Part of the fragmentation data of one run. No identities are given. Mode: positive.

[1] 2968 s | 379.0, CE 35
- 310.0;30
- 311.0;100

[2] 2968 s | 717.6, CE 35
- 267.1;21
- 268.0;25
- 314.4;16
- 319.7;32
- 328.1;13
- 340.2;13
- 342.2;27
- 356.3;11
- 359.6;11
- 427.4;10
- 428.8;13
- 430.0;26
- 446.1;24
- 449.1;21
- 452.3;8
- 480.3;11
- 497.3;23
- 503.8;28
- 517.6;15
- 537.5;42
- 551.1;10
- 554.6;100
- 555.4;79
- 571.4;13
- 609.4;12
- 698.5;9
- 699.8;33
- 701.6;11

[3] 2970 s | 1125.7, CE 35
- 864.5;2
- 865.5;2
- 995.6;9
- 996.7;6
- 1038.7;4
- 1039.7;4
- 1062.7;2
- 1066.1;27
- 1066.7;100
- 1067.7;93
- 1096.6;4
- 1097.7;4
- 1106.6;29
- 1107.7;25

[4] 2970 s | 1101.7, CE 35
- 339.2;5
- 372.3;3
- 391.3;2
- 485.4;20
- 486.3;8
- 504.3;6
- 514.3;3
- 536.2;5
- 607.3;13
- 632.3;5
- 637.4;3
- 647.3;31
- 665.3;100
- 730.3;2
- 834.3;3
- 891.4;8
- 892.5;6
- 970.3;5
- 988.4;3
- 1043.5;23
- 1083.6;33

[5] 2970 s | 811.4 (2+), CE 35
- 308.3;3
- 626.4;2
- 666.1;13
- 667.1;2
- 680.1;61
- 681.0;8
- 722.7;15
- 723.7;2
- 727.6;4
- 736.6;100
- 737.4;21
- 788.2;20
- 789.0;6
- 792.7;2
- 793.6;12
- 801.9;8
- 994.3;5
- 995.3;3
- 1065.4;7
- 1066.5;5
- 1164.5;15
- 1165.5;15
- 1166.7;3
- 1221.6;8
- 1222.6;5

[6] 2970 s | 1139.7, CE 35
- 1010.6;4
- 1053.6;3
- 1081.1;10
- 1081.7;100
- 1111.6;3
- 1121.0;3
- 1121.7;39

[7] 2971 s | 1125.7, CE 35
- 995.5;7
- 996.7;7
- 1038.6;3
- 1039.6;3
- 1063.7;2
- 1066.6;91
- 1067.7;100
- 1096.7;3
- 1097.7;4
- 1106.6;18
- 1107.7;26

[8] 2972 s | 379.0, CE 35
- 310.0;31
- 311.0;100

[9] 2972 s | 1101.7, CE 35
- 339.2;4
- 357.3;4
- 372.3;2
- 391.2;3
- 485.4;26
- 486.4;5
- 504.4;6
- 514.4;3
- 536.3;2
- 598.3;6
- 607.3;13
- 619.4;3
- 632.3;6
- 637.3;2
- 647.4;34
- 665.2;100
- 778.2;3
- 833.7;2
- 859.5;2
- 875.5;3
- 891.5;8
- 892.4;9
- 970.5;6
- 988.6;3
- 1043.3;18
- 1073.3;2
- 1083.0;2
- 1083.6;40

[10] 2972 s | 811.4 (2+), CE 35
- 308.2;2
- 421.3;2
- 666.1;17
- 667.0;4
- 680.2;68
- 681.1;11
- 722.7;14
- 723.6;5
- 727.7;8
- 736.3;48
- 737.0;100
- 738.0;4
- 787.8;5
- 788.5;23
- 792.9;4
- 793.8;9
- 801.7;7
- 994.6;4
- 995.5;3
- 1065.5;8
- 1066.6;5
- 1067.5;3
- 1164.7;17
- 1165.6;15
- 1166.7;4
- 1221.6;6
- 1222.6;8
- 1223.6;2

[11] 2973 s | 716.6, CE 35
- 237.0;5
- 249.4;6
- 266.9;4
- 281.4;2
- 297.2;5
- 314.7;13
- 341.3;6
- 355.1;10
- 429.1;15
- 445.0;11
- 472.5;4
- 503.4;6
- 519.8;4
- 533.2;3
- 547.2;3
- 554.5;100
- 568.3;2
- 618.1;4
- 622.1;3
- 657.6;5
- 672.2;8
- 688.5;2
- 697.6;4
- 698.6;6
- 699.8;12

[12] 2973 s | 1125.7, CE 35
- 864.5;2
- 899.6;2
- 995.6;7
- 996.6;5
- 1038.9;4
- 1039.7;2
- 1062.7;2
- 1066.1;17
- 1066.7;100
- 1067.6;89
- 1096.6;3
- 1097.7;4
- 1106.6;25
- 1107.7;26

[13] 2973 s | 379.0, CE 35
- 310.0;33
- 311.0;100

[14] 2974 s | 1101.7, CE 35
- 339.2;5
- 391.2;3
- 485.3;16
- 486.3;10
- 504.3;6
- 514.2;3
- 607.3;6
- 632.3;3
- 647.3;31
- 664.6;5
- 665.3;100
- 745.4;4
- 833.8;3
- 875.3;2
- 891.3;10
- 892.4;7
- 970.5;6
- 988.4;5
- 1043.4;25
- 1073.4;3
- 1083.6;41

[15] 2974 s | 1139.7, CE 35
- 1010.5;3
- 1053.7;3
- 1081.6;100
- 1111.6;3
- 1121.6;43

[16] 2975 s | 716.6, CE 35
- 281.1;7
- 336.3;13
- 355.1;10
- 363.1;5
- 366.3;6
- 371.0;11
- 377.0;4
- 429.0;17
- 439.4;7
- 445.0;14
- 460.1;4
- 503.0;4
- 514.6;4
- 518.7;6
- 519.4;17
- 554.5;100
- 555.3;3
- 558.5;4
- 589.6;10
- 591.4;5
- 599.5;7
- 600.7;6
- 641.5;4
- 647.4;9
- 662.9;4
- 698.1;21
- 699.0;10
- 700.1;8

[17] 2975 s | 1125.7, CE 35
- 864.6;2
- 995.6;8
- 996.7;4
- 1038.8;3
- 1039.6;2
- 1066.6;100
- 1067.6;65
- 1096.6;3
- 1097.7;3
- 1106.7;22
- 1107.7;18

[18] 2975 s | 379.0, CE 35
- 310.0;29
- 310.9;100

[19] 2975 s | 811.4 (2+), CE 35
- 456.2;3
- 665.8;5
- 666.6;11
- 680.1;49
- 680.9;10
- 722.7;14
- 723.5;4
- 727.9;7
- 729.0;3
- 736.6;100
- 737.4;18
- 738.1;3
- 788.2;18
- 789.1;5
- 793.2;8
- 794.0;4
- 801.4;3
- 802.1;5
- 994.5;4
- 995.5;4
- 1065.5;7
- 1066.6;5
- 1164.5;13
- 1165.5;12
- 1166.6;4
- 1221.6;6
- 1222.6;4
- 1223.6;2

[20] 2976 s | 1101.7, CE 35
- 339.3;5
- 372.2;4
- 391.3;3
- 485.3;16
- 486.3;6
- 504.2;7
- 514.4;3
- 536.3;2
- 598.3;4
- 607.2;9
- 632.4;4
- 647.3;32
- 665.3;100
- 712.3;3
- 745.6;2
- 859.3;2
- 891.3;7
- 892.4;7
- 970.4;6
- 988.4;3
- 1043.3;18
- 1083.5;27

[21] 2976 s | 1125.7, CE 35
- 995.6;6
- 996.6;8
- 1038.6;3
- 1039.6;4
- 1066.6;77
- 1067.6;100
- 1096.8;4
- 1097.8;3
- 1106.7;21
- 1107.7;24

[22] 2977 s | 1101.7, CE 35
- 339.2;4
- 391.3;2
- 485.3;23
- 486.3;7
- 504.4;4
- 514.2;3
- 536.2;4
- 598.3;2
- 607.3;7
- 619.4;2
- 632.2;4
- 647.4;29
- 665.3;100
- 712.5;2
- 745.2;2
- 891.3;8
- 892.3;4
- 970.5;7
- 988.6;9
- 1043.3;14
- 1073.6;5
- 1083.6;33

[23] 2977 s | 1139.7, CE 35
- 1010.5;4
- 1053.6;2
- 1081.6;100
- 1111.7;3
- 1121.6;36

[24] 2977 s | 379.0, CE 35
- 310.0;30
- 311.0;100

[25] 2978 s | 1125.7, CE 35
- 864.4;2
- 995.6;6
- 996.7;8
- 1038.6;2
- 1039.7;4
- 1063.9;2
- 1066.1;17
- 1066.8;91
- 1067.7;100
- 1096.7;3
- 1097.8;5
- 1106.6;19
- 1107.7;31

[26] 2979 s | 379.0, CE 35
- 310.2;47
- 311.0;100

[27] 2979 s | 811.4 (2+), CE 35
- 456.1;2
- 538.3;2
- 666.2;11
- 667.0;2
- 680.1;48
- 680.9;10
- 722.6;15
- 727.8;5
- 728.6;2
- 736.6;100
- 737.5;16
- 788.1;19
- 789.0;4
- 793.2;10
- 794.1;4
- 801.8;6
- 994.5;3
- 995.5;2
- 1065.5;7
- 1066.6;5
- 1164.6;17
- 1165.6;12
- 1166.7;3
- 1221.6;7
- 1222.6;5

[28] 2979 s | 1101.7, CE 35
- 339.2;6
- 357.4;2
- 372.2;3
- 391.4;4
- 485.3;17
- 486.3;9
- 504.2;3
- 514.0;3
- 598.5;5
- 607.3;11
- 632.2;4
- 647.3;31
- 665.3;100
- 745.1;3
- 778.4;3
- 833.5;3
- 873.3;3
- 891.4;11
- 892.4;4
- 970.4;11
- 1043.0;3
- 1043.6;18
- 1073.6;6
- 1083.6;35

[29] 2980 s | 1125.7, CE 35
- 864.5;2
- 995.7;6
- 996.7;3
- 1038.7;4
- 1039.6;2
- 1066.6;100
- 1067.7;51
- 1096.7;4
- 1097.8;2
- 1106.7;22
- 1107.7;14

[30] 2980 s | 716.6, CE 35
- 223.1;15
- 267.1;31
- 292.0;8
- 355.2;34
- 371.0;53
- 389.3;19
- 419.8;21
- 429.1;69
- 435.4;14
- 438.8;11
- 457.1;22
- 504.2;25
- 519.2;44
- 536.6;60
- 546.5;12
- 554.1;100
- 554.8;21
- 590.5;14
- 601.7;22
- 631.2;38
- 670.5;19
- 689.8;29
- 696.0;23
- 698.3;76
- 699.5;19
- 700.5;12
- 702.1;16
- 716.4;8

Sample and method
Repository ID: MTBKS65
